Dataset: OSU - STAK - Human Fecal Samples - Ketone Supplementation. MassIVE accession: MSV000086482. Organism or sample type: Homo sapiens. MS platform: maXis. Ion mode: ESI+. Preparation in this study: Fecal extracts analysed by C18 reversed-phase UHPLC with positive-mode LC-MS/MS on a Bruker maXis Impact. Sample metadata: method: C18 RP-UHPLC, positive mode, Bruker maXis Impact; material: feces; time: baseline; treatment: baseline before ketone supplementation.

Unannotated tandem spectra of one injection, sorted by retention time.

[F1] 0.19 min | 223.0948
83.9847 (4), 98.9788 (7), 108.9631 (60), 109.9641 (13), 110.0706 (5), 110.9591 (5), 111.0262 (4), 116.9895 (7), 117.9890 (7), 126.9719 (65), 127.9735 (15), 135.9990 (8), 138.9732 (24), 140.9698 (5), 144.9833 (50), 145.9837 (14), 146.9800 (16), 153.0064 (7), 154.9683 (31), 155.9682 (8), 162.9932 (100), 163.9956 (38), 164.9904 (14), 166.0980 (4), 172.9771 (19), 173.9823 (7), 181.0041 (8), 182.9627 (22), 190.9876 (42), 191.9901 (11), 192.9846 (6), 200.9720 (36), 201.9710 (5), 218.9812 (30), 219.9810 (8), 220.9813 (11)

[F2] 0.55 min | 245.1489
70.0698 (4), 82.0668 (6), 83.0531 (4), 84.0467 (7), 84.0819 (5), 88.0415 (5), 100.0767 (38), 101.0610 (12), 103.0550 (6), 106.0640 (5), 107.0512 (4), 110.0248 (14), 110.0736 (4), 117.0557 (6), 118.0856 (5), 120.0806 (100), 121.0860 (12), 123.0426 (4), 124.0424 (4), 126.0910 (37), 127.0507 (50), 128.0559 (5), 131.0493 (4), 133.0811 (4), 141.1006 (4), 145.0982 (7), 146.0902 (4), 158.0921 (5), 166.0849 (17), 172.0739 (5), 200.1266 (5), 201.0754 (5), 214.1282 (4), 228.0628 (5), 243.1340 (7), 245.1485 (53)

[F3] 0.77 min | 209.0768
116.0507 (7), 134.0602 (13), 144.0444 (79), 145.0469 (9), 148.0383 (21), 162.0549 (100), 162.0877 (4), 163.0587 (12)

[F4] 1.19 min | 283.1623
83.0612 (21), 97.0676 (7), 99.0427 (5), 136.0623 (7), 162.0418 (12), 163.1156 (5), 164.0687 (10), 175.9835 (6), 181.0962 (9), 183.1132 (60), 199.1193 (7), 281.1625 (5), 283.1644 (100)

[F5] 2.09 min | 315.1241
86.0993 (5), 105.0345 (44), 116.0726 (4), 121.0889 (8), 136.0765 (4), 149.0596 (100), 150.0664 (10), 166.0889 (6), 180.1028 (8), 313.1519 (10), 313.1906 (4)

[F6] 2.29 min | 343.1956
86.0985 (6), 98.0602 (5), 105.0339 (15), 110.0732 (4), 116.0720 (4), 129.1002 (5), 130.0822 (4), 141.0984 (4), 146.0914 (14), 163.0729 (14), 178.0993 (5), 180.1011 (7), 198.1112 (9), 200.1408 (5), 207.1186 (6), 224.0913 (7), 226.1189 (6), 230.1031 (6), 239.1454 (4), 325.1878 (8), 341.1850 (6), 343.1960 (100)

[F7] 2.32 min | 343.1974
86.0995 (5), 105.0353 (16), 110.0730 (6), 128.0818 (4), 131.0498 (3), 141.0995 (4), 146.0939 (10), 148.1075 (3), 163.0737 (14), 169.0963 (6), 186.1236 (10), 195.0872 (4), 198.1091 (4), 215.1327 (5), 225.1318 (4), 227.1191 (4), 257.1552 (5), 283.1366 (4), 341.1829 (8), 343.1971 (100)

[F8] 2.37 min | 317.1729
105.0347 (40), 114.0922 (8), 136.0748 (7), 137.0800 (5), 139.0736 (6), 149.0592 (100), 150.0621 (19), 158.0807 (5), 159.1147 (8), 173.1260 (5), 175.1205 (5), 242.0402 (5), 259.1220 (4), 303.1830 (5)

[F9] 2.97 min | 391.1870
101.0612 (1), 120.0795 (2), 136.0749 (2), 173.0703 (3), 187.0835 (1), 245.1255 (6), 255.1161 (1), 273.1228 (38), 274.1246 (8), 291.1341 (12), 292.1364 (3), 391.1857 (100)

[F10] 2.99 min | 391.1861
70.0700 (2), 101.0613 (3), 120.0792 (2), 136.0759 (5), 149.0267 (2), 153.1007 (2), 173.0691 (5), 227.1184 (3), 229.1530 (2), 245.1271 (8), 273.1234 (47), 274.1263 (11), 291.1329 (14), 292.1401 (2), 391.1862 (100)

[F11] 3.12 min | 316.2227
84.0450 (3), 86.0984 (66), 87.0994 (4), 105.0339 (37), 106.0389 (4), 108.0822 (4), 111.0450 (4), 111.0810 (3), 116.0681 (3), 120.0803 (3), 130.0622 (5), 132.1015 (3), 133.1079 (3), 149.0596 (100), 150.0613 (9), 152.0680 (3), 157.1328 (29), 158.1354 (5), 158.1499 (5), 175.0766 (3), 185.1250 (4), 190.0866 (3), 199.0719 (4), 204.0652 (5), 207.1095 (4), 212.0709 (3), 224.0722 (3), 245.1832 (5), 272.1674 (3), 314.1489 (5)

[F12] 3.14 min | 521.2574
86.1003 (7), 110.0726 (11), 116.0705 (4), 120.0805 (4), 123.0444 (4), 136.0406 (3), 166.0876 (4), 180.1065 (4), 181.1034 (5), 187.1090 (9), 199.1069 (4), 201.1215 (8), 203.1015 (4), 208.1141 (4), 215.1360 (10), 242.1246 (5), 250.1413 (4), 255.1264 (4), 270.0731 (4), 273.0754 (4), 288.1178 (4), 289.1165 (5), 291.1245 (4), 320.0964 (4), 329.1193 (4), 330.1360 (4), 336.1592 (5), 337.1036 (8), 339.1014 (4), 406.2022 (5), 421.1761 (4), 482.1837 (4), 505.1631 (4), 518.2188 (8), 519.2080 (6), 521.2553 (100)

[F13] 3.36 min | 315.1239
105.0344 (32), 105.0703 (4), 110.0707 (5), 121.0605 (5), 130.0655 (4), 142.1225 (4), 149.0605 (100), 150.0603 (14), 163.0742 (5), 167.0858 (4), 170.0813 (6), 171.0818 (6), 180.1022 (4), 181.0811 (5), 182.0828 (4), 187.1164 (4), 188.0690 (7), 194.0739 (4), 197.0623 (4), 201.0489 (4), 201.1218 (4), 215.0707 (4), 282.1383 (4), 298.1176 (5)

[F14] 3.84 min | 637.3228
343.1645 (38), 344.1718 (100), 345.1754 (22), 468.2494 (3), 469.2567 (23), 470.2607 (8), 512.2388 (17), 513.2411 (5), 637.3231 (52)

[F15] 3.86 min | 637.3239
343.1645 (39), 344.1722 (100), 345.1759 (22), 469.2568 (20), 470.2602 (7), 512.2397 (13), 513.2425 (5), 637.3235 (38)

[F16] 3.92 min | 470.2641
110.0725 (8), 126.0916 (8), 152.0689 (3), 156.0769 (17), 166.0852 (14), 180.0999 (11), 182.0923 (4), 285.1599 (10), 286.1627 (3), 344.1722 (22), 345.1793 (100), 346.1843 (19), 347.1846 (4), 468.3062 (8), 470.2647 (43)

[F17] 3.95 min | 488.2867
120.0809 (3), 178.0973 (20), 180.1010 (6), 184.1070 (7), 196.1074 (100), 197.1100 (10), 345.1430 (4), 474.3595 (5), 488.2868 (19)

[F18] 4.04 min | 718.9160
89.0616 (53), 95.0484 (8), 111.0448 (8), 131.0725 (9), 133.0862 (100), 137.0584 (14), 168.1034 (7), 177.1118 (44), 180.1024 (43), 199.0983 (7), 217.1004 (9), 239.1497 (8), 243.1217 (9), 261.1299 (20), 293.1837 (7), 299.1341 (8), 304.1700 (10), 305.1569 (8), 315.1678 (8), 327.1989 (9), 331.1769 (10), 349.1874 (19), 365.1627 (8), 384.1454 (7), 393.2102 (14), 410.1808 (8), 411.1904 (7), 437.2343 (23), 463.2520 (9), 481.2628 (23), 496.2508 (8), 525.2860 (21), 569.3138 (22), 599.3082 (9), 716.3065 (10), 717.3248 (11)

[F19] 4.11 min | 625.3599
301.1530 (5), 329.1493 (3), 343.1646 (8), 344.1722 (20), 345.1756 (5), 466.2332 (6), 467.2393 (4), 468.2489 (67), 469.2524 (24), 470.2564 (5), 477.9900 (4), 540.0051 (11), 558.0152 (4), 593.3335 (48), 594.3367 (19), 595.3397 (4), 622.0287 (100), 623.0325 (25)

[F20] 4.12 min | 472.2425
108.0809 (4), 124.0756 (5), 139.0392 (4), 168.0646 (7), 168.1021 (22), 180.1012 (100), 181.1042 (12), 293.1846 (4), 303.1696 (14), 347.1605 (20), 348.1608 (4)

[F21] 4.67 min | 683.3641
126.0929 (9), 156.0771 (5), 168.1013 (10), 176.1054 (9), 180.1015 (23), 192.1002 (9), 194.1170 (27), 195.0826 (8), 197.0746 (5), 204.1042 (18), 222.1085 (6), 232.0976 (10), 250.1047 (11), 255.1190 (5), 266.1031 (100), 267.1039 (13), 268.1176 (20), 269.1229 (7), 293.1837 (13), 303.1682 (35), 319.2040 (11), 329.1797 (6), 330.1898 (6), 337.1206 (9), 341.1625 (5), 345.1730 (5), 357.1483 (5), 367.1678 (4), 389.1784 (5), 391.1863 (18), 393.1993 (9), 455.2223 (6), 470.2646 (6), 595.3472 (7), 631.3499 (15), 681.3125 (5)

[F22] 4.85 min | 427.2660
107.0504 (3), 109.1029 (4), 123.0411 (4), 123.0802 (3), 124.0434 (4), 125.0582 (4), 129.0706 (3), 131.0850 (3), 133.1021 (3), 140.1082 (3), 147.1173 (5), 148.0809 (4), 161.1298 (4), 180.0947 (4), 195.0957 (5), 197.0474 (3), 207.1369 (4), 213.1296 (3), 215.1089 (3), 221.1135 (4), 231.1069 (3), 239.0921 (3), 259.1689 (4), 299.1399 (5), 300.1461 (5), 386.2862 (3), 409.2596 (4), 412.3219 (4), 427.2664 (100)

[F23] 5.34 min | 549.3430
132.0809 (3), 134.0964 (19), 180.1013 (100), 181.1044 (12), 255.1487 (6), 257.1633 (39), 258.1660 (8), 305.1859 (4), 424.2579 (5)

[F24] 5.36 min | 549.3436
124.0759 (3), 132.0800 (4), 134.0964 (19), 150.0903 (3), 180.1010 (100), 181.1041 (12), 257.1637 (39), 258.1668 (7), 305.1859 (3), 424.2553 (3)

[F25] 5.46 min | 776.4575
123.0452 (4), 180.1012 (97), 181.1025 (9), 197.0772 (3), 255.1241 (5), 303.1675 (5), 305.1851 (10), 359.1956 (17), 360.1989 (4), 484.2785 (100), 485.2836 (31), 486.2864 (3)

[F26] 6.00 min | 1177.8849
339.2675 (5), 357.2782 (100), 358.2815 (26), 359.2852 (3), 375.2890 (17), 376.2926 (5), 785.5932 (11), 786.5965 (6)

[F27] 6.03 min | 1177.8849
339.2672 (4), 357.2776 (100), 358.2804 (26), 359.2839 (4), 375.2883 (18), 376.2895 (4), 785.5948 (9), 786.5935 (5)

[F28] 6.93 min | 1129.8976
195.1366 (3), 323.2722 (4), 341.2825 (13), 342.2855 (4), 359.2935 (100), 360.2970 (28), 361.2997 (3)

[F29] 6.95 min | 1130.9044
149.1324 (3), 163.1474 (4), 223.1670 (3), 323.2715 (4), 341.2826 (13), 342.2857 (3), 359.2938 (100), 360.2977 (25), 361.3009 (4)

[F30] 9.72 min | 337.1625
60.0493 (53), 72.0842 (56), 93.0704 (44), 95.0872 (71), 97.0661 (85), 97.1020 (38), 98.0685 (51), 107.0871 (50), 109.0650 (86), 109.0996 (96), 111.0809 (45), 111.1167 (43), 119.0846 (67), 121.0615 (83), 121.0995 (50), 123.0450 (40), 123.0827 (74), 125.0185 (49), 128.1061 (38), 135.1180 (57), 137.0953 (77), 142.1225 (42), 149.1317 (38), 165.0886 (56), 193.0860 (88), 195.0996 (40), 209.0761 (55), 221.1150 (40), 223.0924 (77), 249.1432 (51), 256.2632 (57), 277.1379 (96), 284.2929 (58), 303.2999 (51), 335.1817 (94), 337.1586 (100)
